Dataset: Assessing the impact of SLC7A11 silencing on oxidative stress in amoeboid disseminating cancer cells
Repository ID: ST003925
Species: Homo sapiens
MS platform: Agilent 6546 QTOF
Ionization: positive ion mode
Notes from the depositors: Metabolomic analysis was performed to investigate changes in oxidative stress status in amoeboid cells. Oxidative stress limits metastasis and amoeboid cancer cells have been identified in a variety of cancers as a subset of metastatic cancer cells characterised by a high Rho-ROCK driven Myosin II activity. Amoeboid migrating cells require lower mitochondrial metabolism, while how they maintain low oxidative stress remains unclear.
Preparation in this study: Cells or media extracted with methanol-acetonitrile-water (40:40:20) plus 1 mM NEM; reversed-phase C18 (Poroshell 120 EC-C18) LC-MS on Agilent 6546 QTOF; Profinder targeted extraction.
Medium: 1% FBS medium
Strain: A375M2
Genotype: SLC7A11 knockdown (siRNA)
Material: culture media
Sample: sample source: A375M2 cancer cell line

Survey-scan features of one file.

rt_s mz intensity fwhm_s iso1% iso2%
577 561.466 1.6e4 11 - -
577 110.059 1.5e4 10 - -
577 343.097 1.4e4 9 - -
577 130.064 1.2e4 6 - -
577 169.095 1.2e4 6 - -
577 247.109 9.7e3 5 - -
577 887.458 9.7e3 6 - -
577 139.085 8.9e3 6 - -
577 561.497 8.6e3 11 - -
577 623.740 8.0e3 6 - -
577 561.582 7.6e3 12 61 -
577 623.540 6.7e3 6 - -
577 997.319 6.7e3 14 62 -
577 1320.304 6.4e3 13 78 -
577 623.945 6.2e3 4 - -
577 887.054 6.0e3 4 - -
578 419.112 3.7e4 13 21 -
578 128.069 3.5e4 14 - -
578 558.182 3.0e4 13 - -
578 1681.541 2.3e4 9 82 54
578 1122.431 1.3e4 8 - -
578 991.007 1.1e4 5 88 -
578 216.121 1.0e4 10 - -
578 340.257 1.0e4 6 - -
578 779.423 9.9e3 8 - -
578 239.083 9.5e3 14 - -
578 313.082 9.1e3 14 - -
578 108.043 8.9e3 15 - -
578 779.171 8.3e3 7 87 -
578 197.988 7.8e3 31 - -
578 561.554 7.8e3 10 62 -
578 184.063 7.1e3 8 - -
578 996.499 6.1e3 4 86 -
578 136.038 6.0e3 11 - -
578 915.815 5.6e3 5 - -
578 561.526 5.4e3 12 96 -
579 240.121 3.2e4 6 - -
579 1120.362 2.9e4 10 - -
579 113.004 2.9e4 11 - -
579 1142.344 2.7e4 10 - -
579 550.846 2.4e4 5 72 -
579 156.064 1.8e4 12 - -
579 243.168 1.8e4 9 - -
579 289.173 1.6e4 10 - -
579 991.256 1.4e4 6 - -
579 562.149 1.4e4 13 - -
579 329.079 1.3e4 12 - -
579 130.049 1.3e4 13 - -
579 611.481 1.3e4 5 - -
579 186.057 1.2e4 13 - -
579 419.130 1.1e4 15 - -
579 289.086 1.0e4 9 - -
579 194.116 1.0e4 4 - -
579 696.647 9.8e3 5 - -
579 815.751 9.2e3 5 103 -
579 422.137 9.1e3 5 - -
579 669.485 9.1e3 5 - -
579 793.001 7.3e3 4 - -
579 1100.684 7.0e3 4 - -
579 797.804 7.0e3 4 - -
579 561.607 6.9e3 9 65 -
579 580.660 6.9e3 12 - -
579 991.763 6.8e3 4 - -
579 797.604 6.4e3 5 - -
579 561.818 6.4e3 8 - -
580 464.170 2.9e4 5 - -
580 974.703 1.9e4 6 - -
580 291.092 1.6e4 9 24 -
580 974.503 1.6e4 6 - -
580 974.300 1.6e4 6 - -
580 383.089 1.5e4 9 - -
580 974.906 1.4e4 5 - -
580 696.507 1.4e4 5 - -
580 1319.303 1.2e4 15 - -
580 975.100 1.2e4 4 - -
580 696.361 1.1e4 6 - -
580 699.502 1.0e4 6 - -
580 306.096 9.8e3 14 - -
580 699.646 9.5e3 5 - -
580 142.031 9.5e3 14 - -
580 424.133 8.8e3 7 - -
580 696.792 8.0e3 4 - -
580 561.641 7.8e3 12 - -
580 264.078 7.6e3 15 - -
580 561.696 7.3e3 11 - -
580 811.918 7.0e3 4 209 -
580 793.406 6.4e3 6 - -
580 620.233 6.0e3 8 - -
580 583.484 5.7e3 8 - -
581 413.099 3.6e4 8 20 -
581 580.162 2.4e4 13 42 -
581 585.215 2.2e4 9 - -
581 1165.325 1.7e4 15 47 27
581 812.087 1.5e4 6 108 -
581 441.094 1.4e4 9 - -
581 696.218 1.0e4 6 - -
581 583.453 9.9e3 7 - -
581 815.916 9.8e3 4 81 -
581 598.138 9.1e3 9 - -
581 562.112 7.9e3 9 - -
581 369.069 6.3e3 6 - -
581 761.120 6.1e3 14 - -
582 311.064 3.4e4 7 - -
582 266.136 2.2e4 6 - -
582 523.142 2.1e4 15 28 -
582 451.211 1.1e4 7 - -
582 344.118 9.9e3 4 - -
582 269.076 9.0e3 13 - -
582 147.090 8.5e3 5 - -
582 761.108 8.1e3 19 - -
582 215.036 7.2e3 16 - -
582 1373.219 6.7e3 15 - -
582 583.573 5.9e3 5 76 -
582 230.046 5.7e3 32 - -
582 583.509 5.5e3 4 - -
583 136.074 3.0e4 5 - -
583 771.054 2.9e4 5 - -
583 920.865 2.9e4 6 - -
583 770.885 2.4e4 4 87 -
583 920.464 2.2e4 5 44 -
583 921.066 1.9e4 5 - -
583 771.387 1.9e4 4 - -
583 925.261 1.9e4 5 - -
583 341.075 1.9e4 6 - -
583 850.849 1.6e4 5 - -
583 329.147 1.5e4 5 - -
583 925.465 1.5e4 5 - -
583 277.067 1.4e4 17 - -
583 1150.581 1.4e4 5 - -
583 767.053 1.3e4 5 - -
583 571.339 1.3e4 5 - -
583 593.174 1.3e4 8 - -
583 1150.328 1.3e4 4 - -
583 920.264 1.2e4 5 - -
583 661.192 1.1e4 5 - -
583 1063.061 1.0e4 5 - -
583 292.080 1.0e4 16 - -
583 661.334 1.0e4 5 - -
583 723.225 9.4e3 9 - -
583 712.371 8.0e3 5 89 -
583 660.905 7.8e3 5 - -
583 146.058 7.0e3 5 - -
583 608.182 7.0e3 4 - -
583 855.048 6.8e3 5 - -
583 1181.288 6.7e3 19 - -
583 1357.252 6.5e3 19 - -
584 605.148 3.6e4 12 26 -
584 920.666 3.3e4 5 - -
584 767.388 3.1e4 5 79 -
584 732.445 2.6e4 5 47 -
584 311.155 2.3e4 11 20 -
584 925.064 2.0e4 5 - -
584 767.222 2.0e4 5 123 -
584 850.649 1.8e4 5 - -
584 1187.716 1.7e4 4 78 -
584 709.043 1.5e4 4 - -
584 924.863 1.5e4 5 - -
584 522.310 1.4e4 7 - -
584 850.446 1.4e4 6 - -
584 921.269 1.4e4 4 - -
584 797.073 1.3e4 20 42 -
584 353.154 1.1e4 4 - -
584 851.053 1.1e4 4 - -
584 813.040 1.1e4 25 - -
584 657.906 1.1e4 5 - -
584 159.111 9.8e3 5 - -
584 925.664 9.6e3 5 - -
584 661.048 9.6e3 4 - -
584 851.250 9.1e3 4 - -
584 366.727 8.9e3 7 - -
584 774.886 8.8e3 5 - -
584 1063.311 8.6e3 4 - -
584 657.764 8.5e3 5 - -
584 456.278 8.4e3 5 - -
584 924.660 8.3e3 6 - -
584 850.249 8.2e3 6 54 -
584 550.178 8.2e3 9 - -
584 770.716 8.1e3 6 - -
584 855.244 7.7e3 5 - -
584 171.111 7.3e3 4 - -
584 973.036 6.3e3 20 - -
584 989.002 5.7e3 24 - -
585 146.026 3.5e4 6 - -
585 100.020 3.1e4 6 - -
585 708.876 1.3e4 5 119 -
585 350.118 1.2e4 8 - -
585 658.051 1.2e4 6 - -
585 774.719 1.1e4 4 - -
585 621.115 1.0e4 13 - -
585 407.024 1.0e4 16 - -
585 709.378 7.9e3 5 - -
585 392.124 7.6e3 11 - -
585 929.461 7.2e3 6 - -
585 319.043 7.2e3 22 - -
585 803.090 5.7e3 19 - -
586 174.184 2.9e4 5 - -
586 187.095 2.4e4 6 - -
586 746.200 1.9e4 7 34 -
586 502.163 1.3e4 14 - -
586 498.153 1.2e4 19 - -
586 253.116 1.1e4 9 - -
586 381.586 1.1e4 5 - -
586 701.358 1.1e4 6 - -
586 277.559 1.1e4 16 - -
586 476.302 8.9e3 4 - -
586 701.486 8.9e3 6 - -
586 627.130 8.8e3 19 - -
586 323.034 8.6e3 6 - -
586 775.907 8.5e3 5 - -
586 934.643 8.1e3 5 83 -
586 775.742 7.8e3 4 - -
586 894.778 7.4e3 6 - -
586 1002.767 7.4e3 4 - -
586 894.614 7.3e3 5 - -
586 934.810 7.2e3 6 94 -
586 152.069 6.9e3 11 - -
586 802.817 6.1e3 4 - -
586 144.101 6.0e3 4 - -
586 1002.522 6.0e3 5 85 -
586 804.544 5.8e3 6 - -
586 1002.504 5.5e3 4 - -
587 213.071 1.5e4 7 - -
587 781.109 1.4e4 21 - -
587 801.410 1.3e4 5 75 -
587 801.266 1.2e4 4 - -
587 766.954 8.8e3 6 - -
587 701.232 8.8e3 7 - -
587 767.099 8.7e3 4 - -
587 727.219 7.5e3 7 - -
587 802.618 7.3e3 4 - -
587 930.890 6.8e3 5 - -
587 555.219 6.5e3 4 - -
587 935.084 6.4e3 13 - -
587 701.612 6.2e3 5 - -
587 934.975 5.9e3 5 - -
587 813.047 5.6e3 17 - -
588 464.170 2.4e4 6 - -
588 240.121 2.0e4 5 - -
588 235.073 1.1e4 5 - -
588 301.061 9.4e3 6 - -
588 923.469 8.7e3 5 - -
588 769.726 7.3e3 5 - -
588 218.938 6.8e3 29 - -
588 150.051 6.7e3 4 - -
588 246.932 5.7e3 61 - -
588 337.082 5.7e3 8 - -
588 766.667 5.5e3 5 - -
589 415.117 2.0e4 11 20 -
589 446.159 9.4e3 5 - -
589 570.324 9.1e3 5 - -
589 247.073 7.4e3 21 - -
589 769.893 6.8e3 5 - -
590 706.208 2.3e4 10 32 -
590 169.074 1.6e4 6 - -
590 882.855 1.2e4 5 - -
590 316.976 9.3e3 7 - -
590 663.191 9.3e3 10 - -
590 866.451 9.0e3 6 - -
590 882.656 8.1e3 5 - -
590 322.992 7.2e3 6 - -
590 268.554 7.1e3 6 - -
590 882.459 6.8e3 6 - -
590 883.050 6.1e3 5 - -
590 890.452 6.1e3 4 - -
591 283.072 3.2e4 9 - -
591 619.410 9.7e3 5 - -
591 882.450 9.2e3 4 - -
591 889.461 8.4e3 5 119 -
591 896.784 7.3e3 5 97 -
591 1103.059 7.2e3 5 - -
591 535.152 6.9e3 9 - -
591 528.272 6.5e3 4 - -
591 269.109 5.8e3 21 - -
591 1102.817 5.6e3 4 110 -
592 678.605 1.3e4 6 - -
592 351.574 1.2e4 9 32 -
592 904.300 1.0e4 6 - -
592 702.141 9.7e3 9 - -
592 778.402 7.4e3 7 - -
592 603.318 7.3e3 4 - -
592 681.102 6.6e3 8 - -
592 470.091 6.1e3 14 - -
592 122.070 5.7e3 74 - -
593 775.120 1.7e4 7 - -
593 215.124 1.5e4 10 - -
593 775.264 1.3e4 5 - -
593 678.358 1.2e4 5 51 -
593 775.406 1.1e4 7 - -
593 209.126 1.1e4 6 - -
593 778.257 1.1e4 4 - -
593 775.548 1.0e4 6 - -
593 603.208 8.3e3 4 - -
593 866.444 7.9e3 8 - -
593 774.978 7.7e3 7 - -
593 678.232 7.4e3 7 133 -
593 708.157 7.1e3 8 - -
593 681.228 6.2e3 6 - -
593 1084.966 5.7e3 5 - -
593 1084.756 5.6e3 5 - -
593 911.625 5.6e3 5 - -
593 603.097 5.5e3 6 - -
593 903.970 5.4e3 5 234 -
594 102.925 2.1e4 24 - -
594 495.237 1.4e4 6 - -
594 300.214 1.2e4 5 - -
594 678.483 1.1e4 7 - -
594 298.867 1.0e4 14 - -
594 904.140 8.3e3 8 141 -
594 740.672 7.5e3 7 - -
594 678.614 7.4e3 7 - -
594 878.102 7.2e3 9 - -
594 778.546 7.0e3 6 - -
594 743.804 6.5e3 8 - -
594 819.058 6.2e3 20 - -
594 604.168 6.1e3 8 - -
594 258.880 5.6e3 19 - -
595 646.183 3.5e4 9 32 17
595 528.196 1.7e4 17 - -
595 413.247 1.1e4 6 - -
595 740.809 1.0e4 6 - -
595 249.155 1.0e4 15 - -
595 425.272 9.9e3 8 - -
595 740.662 9.9e3 7 - -
595 695.323 8.6e3 4 - -
595 867.447 7.4e3 8 96 -
595 343.127 7.2e3 5 - -
595 648.331 7.1e3 6 - -
595 867.608 6.9e3 7 103 -
595 863.771 6.4e3 7 150 -
595 118.927 5.5e3 23 - -
596 116.940 2.0e4 24 - -
596 239.123 1.5e4 7 - -
596 863.942 9.5e3 9 89 -
596 520.327 8.3e3 5 - -
596 740.952 7.7e3 8 - -
596 741.094 5.4e3 8 - -
597 334.220 1.7e4 4 - -
597 180.928 1.1e4 23 - -
597 136.074 1.1e4 6 - -
597 309.127 7.4e3 48 - -
597 864.278 7.3e3 8 - -
597 740.520 6.8e3 8 - -
597 1036.726 5.7e3 10 - -
598 100.020 3.5e4 5 - -
598 253.116 2.0e4 6 - -
598 303.075 2.0e4 5 - -
598 323.034 1.5e4 6 - -
598 225.098 9.7e3 7 - -
598 498.155 9.4e3 9 - -
598 255.077 7.4e3 5 - -
598 140.949 7.4e3 24 - -
598 544.160 5.9e3 7 - -
598 308.104 5.4e3 6 - -
599 815.416 8.8e3 5 - -
599 815.211 7.9e3 5 - -
600 176.969 2.3e4 68 - -
600 114.127 8.7e3 4 - -
600 284.108 5.8e3 5 - -
601 382.925 2.1e4 9 - -
601 390.879 2.0e4 66 - -
601 473.103 1.9e4 7 26 -
601 458.120 1.7e4 46 25 -
601 388.942 1.4e4 8 - -
601 169.016 1.1e4 12 - -
601 210.042 9.7e3 9 - -
601 189.067 7.6e3 9 - -
601 360.119 7.5e3 5 - -
601 534.969 5.9e3 8 - -
601 540.985 5.8e3 5 - -
601 109.049 5.7e3 13 - -
602 125.026 3.0e4 9 - -
602 322.173 2.6e4 6 - -
602 366.959 2.5e4 9 - -
602 130.085 2.3e4 5 - -
602 147.111 1.9e4 5 - -
602 157.016 1.6e4 9 - -
602 509.213 1.5e4 6 - -
602 203.079 1.3e4 8 - -
602 204.132 1.2e4 5 - -
602 126.935 8.8e3 11 - -
602 110.070 8.3e3 5 - -
602 519.156 8.1e3 5 - -
602 525.171 8.0e3 4 - -
602 467.086 7.4e3 6 - -
602 625.146 7.2e3 5 - -
602 695.116 7.1e3 5 - -
602 141.101 6.5e3 4 - -
602 185.070 6.3e3 8 - -
602 479.119 5.6e3 6 - -
603 490.171 3.3e4 6 28 -
603 593.175 2.0e4 5 27 -
603 489.012 1.5e4 5 - -
603 313.051 1.3e4 6 - -
603 284.144 1.2e4 5 - -
603 227.100 1.0e4 6 - -
603 139.085 1.0e4 6 - -
603 465.094 9.5e3 5 - -
603 510.994 8.1e3 5 - -
603 443.112 7.9e3 4 - -
603 247.108 6.3e3 5 - -
